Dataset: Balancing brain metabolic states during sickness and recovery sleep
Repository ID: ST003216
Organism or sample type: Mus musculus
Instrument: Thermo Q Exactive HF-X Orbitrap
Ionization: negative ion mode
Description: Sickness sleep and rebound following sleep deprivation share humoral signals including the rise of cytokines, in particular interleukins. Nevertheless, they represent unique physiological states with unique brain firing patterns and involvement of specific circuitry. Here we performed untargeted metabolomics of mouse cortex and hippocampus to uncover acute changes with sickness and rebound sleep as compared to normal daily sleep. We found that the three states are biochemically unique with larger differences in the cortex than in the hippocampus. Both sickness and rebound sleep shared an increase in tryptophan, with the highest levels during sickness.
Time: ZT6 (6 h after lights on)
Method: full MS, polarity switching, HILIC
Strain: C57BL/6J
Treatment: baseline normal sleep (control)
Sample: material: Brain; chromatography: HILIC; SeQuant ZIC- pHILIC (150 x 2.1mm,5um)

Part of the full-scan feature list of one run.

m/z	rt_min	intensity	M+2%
146.072	21.84	1.6e5	-
107.025	21.84	1.6e5	-
189.078	21.84	1.5e5	-
173.083	21.84	1.4e5	-
149.047	21.84	1.4e5	-
90.010	21.84	1.4e5	-
108.020	21.84	1.3e5	-
143.108	21.89	3.1e6	-
255.233	21.91	3.2e6	-
219.175	21.91	2.5e6	-
237.124	21.91	2.3e6	-
84.009	21.91	1.3e6	-
85.029	21.93	7.8e5	-
121.029	21.95	3.5e6	-
166.994	21.97	9.4e5	-
138.020	22.05	3.6e6	-
143.108	22.05	3.1e6	-
73.029	22.05	2.1e6	-
107.036	22.05	6.2e5	-
84.009	22.09	1.1e6	-
152.035	22.09	5.2e5	-
106.041	22.11	2.9e6	-
219.175	22.11	2.6e6	-
93.034	22.14	3.7e6	-
166.994	22.14	8.9e5	-
255.233	22.18	3.1e6	-
132.057	22.18	4.4e5	-
163.062	22.18	2.8e5	-
145.052	22.18	2.3e5	-
130.041	22.18	1.6e5	-
105.046	22.20	1.8e5	-
87.045	22.24	3.5e6	-
143.108	22.24	3.2e6	-
255.233	22.26	2.8e6	-
219.175	22.26	2.7e6	-
129.092	22.26	2.5e6	-
87.045	22.30	3.5e6	-
93.034	22.32	3.6e6	-
87.045	22.34	3.2e6	-
107.036	22.34	1.3e6	-
132.057	22.34	5.9e5	-
121.052	22.34	5.3e5	-
134.036	22.34	3.7e5	-
145.052	22.34	3.4e5	-
122.036	22.34	3.2e5	-
133.052	22.34	3.0e5	-
135.067	22.34	2.9e5	-
118.041	22.34	2.7e5	-
175.062	22.34	2.0e5	-
177.078	22.34	1.6e5	-
108.020	22.34	1.6e5	-
159.068	22.34	1.6e5	-
179.057	22.34	1.5e5	-
162.067	22.34	1.5e5	-
96.970	22.43	1.1e6	-
129.092	22.45	2.6e6	-
219.175	22.51	3.0e6	-
106.041	22.55	3.6e6	-
130.041	22.55	1.8e5	-
138.019	22.57	3.6e6	-
85.029	22.57	8.1e5	-
107.036	22.60	2.2e6	-
132.057	22.60	1.2e6	-
121.052	22.60	1.2e6	-
163.062	22.60	1.0e6	-
145.052	22.60	8.9e5	-
136.051	22.60	7.2e5	-
148.052	22.60	7.0e5	-
82.041	22.60	5.9e5	-
134.036	22.60	5.6e5	-
122.036	22.60	5.4e5	-
133.052	22.60	4.8e5	-
150.067	22.60	4.7e5	-
124.051	22.60	4.7e5	-
131.036	22.60	3.8e5	-
147.068	22.60	3.7e5	-
177.078	22.60	3.6e5	-
120.057	22.60	3.3e5	-
179.057	22.60	3.2e5	-
108.020	22.60	3.1e5	-
118.041	22.60	3.0e5	-
138.067	22.60	2.9e5	-
149.047	22.60	2.6e5	-
186.078	22.60	2.6e5	-
162.067	22.60	2.5e5	-
110.036	22.60	2.4e5	-
81.046	22.60	2.2e5	-
152.046	22.60	2.2e5	-
97.041	22.60	2.1e5	-
166.062	22.60	2.0e5	-
113.036	22.60	1.8e5	-
125.035	22.60	1.8e5	-
108.057	22.60	1.6e5	-
68.014	22.60	1.6e5	-
127.051	22.60	1.6e5	-
121.040	22.60	1.6e5	-
139.051	22.60	1.3e5	-
151.040	22.64	7.0e5	-
166.994	22.68	8.9e5	-
106.041	22.70	3.1e6	-
84.009	22.70	1.3e6	-
91.030	22.70	3.5e5	-
148.051	22.70	2.0e5	-
107.036	22.72	9.2e5	-
132.057	22.72	4.0e5	-
121.052	22.72	3.5e5	-
145.052	22.72	2.4e5	-
138.020	22.76	3.7e6	-
255.233	22.78	3.1e6	-
87.045	22.80	3.6e6	-
143.108	22.80	3.4e6	-
96.970	22.80	1.1e6	-
115.040	22.83	9.3e5	-
107.036	22.91	9.9e5	-
166.994	22.91	9.3e5	-
85.029	22.91	8.0e5	-
82.041	22.91	4.8e5	-
145.052	22.91	4.6e5	-
121.052	22.91	4.4e5	-
173.083	22.91	1.6e5	-
174.956	22.95	1.4e5	-
106.041	23.01	3.9e6	-
73.029	23.01	2.2e6	-
138.020	23.06	3.6e6	-
152.035	23.08	5.6e5	-
129.092	23.10	2.6e6	-
138.020	23.16	3.6e6	-
110.036	23.16	2.8e5	-
105.046	23.16	2.6e5	-
107.036	23.18	1.7e6	-
109.041	23.18	1.3e6	-
132.057	23.18	1.1e6	-
121.052	23.18	7.2e5	-
163.062	23.18	6.9e5	-
148.052	23.18	5.9e5	-
145.052	23.18	5.6e5	-
136.051	23.18	5.3e5	-
133.052	23.18	4.9e5	-
134.036	23.18	4.6e5	-
120.057	23.18	4.4e5	-
82.041	23.18	4.1e5	-
131.036	23.18	3.9e5	-
122.036	23.18	3.9e5	-
147.067	23.18	3.6e5	-
118.041	23.18	3.4e5	-
150.067	23.18	3.4e5	-
130.041	23.18	3.4e5	-
108.020	23.18	3.1e5	-
186.078	23.18	2.4e5	-
162.067	23.18	2.3e5	-
177.078	23.18	2.3e5	-
149.047	23.18	2.1e5	-
135.068	23.18	2.0e5	-
134.072	23.18	1.8e5	-
95.025	23.18	1.8e5	-
189.078	23.18	1.8e5	-
121.040	23.18	1.7e5	-
174.957	23.18	1.6e5	-
90.010	23.18	1.6e5	-
146.072	23.18	1.6e5	-
144.057	23.18	1.6e5	-
108.057	23.18	1.3e5	-
87.045	23.25	3.7e6	-
138.020	23.25	3.6e6	-
143.108	23.25	3.4e6	-
85.029	23.31	8.3e5	-
138.020	23.33	3.7e6	-
166.994	23.33	1.0e6	-
84.009	23.35	1.2e6	-
106.041	23.37	2.8e6	-
91.030	23.37	3.4e5	-
73.029	23.39	2.3e6	-
87.045	23.47	3.8e6	-
138.020	23.47	3.7e6	-
129.092	23.47	2.6e6	-
89.024	23.54	1.5e6	-
107.036	23.56	7.0e5	-
132.057	23.56	4.0e5	-
136.051	23.56	2.6e5	-
121.052	23.56	2.6e5	-
145.052	23.56	2.1e5	-
134.036	23.56	2.0e5	-
133.052	23.56	1.7e5	-
177.078	23.56	1.3e5	-
75.009	23.58	3.9e5	-
255.233	23.60	3.0e6	-
87.045	23.62	3.6e6	-
106.041	23.62	3.1e6	-
163.062	23.62	1.5e5	-
130.041	23.62	1.4e5	-
87.045	23.66	3.7e6	-
143.108	23.66	3.5e6	-
123.022	23.68	3.0e5	-
93.034	23.73	3.9e6	-
283.264	23.73	2.3e6	-
87.045	23.75	3.5e6	-
138.020	23.77	3.6e6	-
105.056	23.79	4.3e5	-
123.022	23.87	3.6e5	-
93.035	23.89	3.7e6	-
